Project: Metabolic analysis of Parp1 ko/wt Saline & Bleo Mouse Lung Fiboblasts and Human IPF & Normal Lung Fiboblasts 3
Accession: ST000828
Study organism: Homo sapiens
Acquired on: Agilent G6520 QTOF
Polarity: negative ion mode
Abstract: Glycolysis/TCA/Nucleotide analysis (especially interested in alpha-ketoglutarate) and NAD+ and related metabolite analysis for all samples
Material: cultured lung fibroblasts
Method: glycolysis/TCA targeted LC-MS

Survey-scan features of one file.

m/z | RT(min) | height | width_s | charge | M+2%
791.487 | 3.10 | 5.1e3 | 14 | - | -
815.487 | 3.10 | 2.6e3 | 13 | 1 | -
798.535 | 3.10 | 2.4e3 | 16 | - | -
795.516 | 3.11 | 1.3e4 | 16 | 1 | -
793.502 | 3.11 | 1.0e4 | 15 | 1 | -
134.046 | 3.11 | 4.0e3 | 44 | - | -
489.277 | 3.11 | 2.7e3 | 14 | 1 | -
326.108 | 3.13 | 3.7e3 | 34 | 1 | -
302.065 | 3.15 | 3.4e3 | 37 | - | -
797.530 | 3.16 | 5.4e3 | 17 | - | -
792.496 | 3.16 | 2.9e3 | 15 | - | -
281.040 | 3.16 | 2.3e3 | 6 | - | -
799.544 | 3.16 | 1.6e3 | 20 | - | -
771.516 | 3.18 | 8.4e3 | 28 | 1 | -
767.518 | 3.18 | 3.1e3 | 15 | 1 | -
743.496 | 3.18 | 1.7e3 | 6 | - | -
473.282 | 3.19 | 3.8e3 | 14 | 1 | -
769.502 | 3.21 | 3.9e3 | 24 | 1 | -
464.311 | 3.21 | 2.2e3 | 17 | - | -
285.100 | 3.23 | 2.6e3 | 44 | - | -
455.174 | 3.23 | 1.6e3 | 23 | - | -
462.297 | 3.24 | 3.0e3 | 14 | 1 | -
480.307 | 3.26 | 1.3e4 | 15 | 1 | 6
335.224 | 3.26 | 3.2e3 | 14 | 1 | -
524.276 | 3.26 | 2.3e3 | 13 | - | -
243.061 | 3.28 | 5.9e3 | 41 | - | -
279.038 | 3.28 | 5.8e3 | 48 | - | -
421.225 | 3.29 | 1.7e5 | 13 | 1 | 8
478.292 | 3.29 | 8.1e3 | 15 | 1 | -
500.276 | 3.29 | 7.2e3 | 15 | 1 | 13
465.304 | 3.29 | 4.1e3 | 14 | 1 | 19
436.281 | 3.29 | 4.0e3 | 14 | 1 | -
321.209 | 3.33 | 4.2e3 | 13 | - | -
381.230 | 3.36 | 1.8e3 | 11 | - | -
307.194 | 3.38 | 3.5e3 | 16 | 1 | -
337.206 | 3.38 | 2.1e3 | 14 | - | -
452.277 | 3.39 | 2.6e3 | 18 | 1 | -
323.190 | 3.43 | 2.0e3 | 14 | 1 | -
773.532 | 3.44 | 4.4e4 | 26 | 1 | -
750.532 | 3.44 | 2.4e3 | 35 | - | -
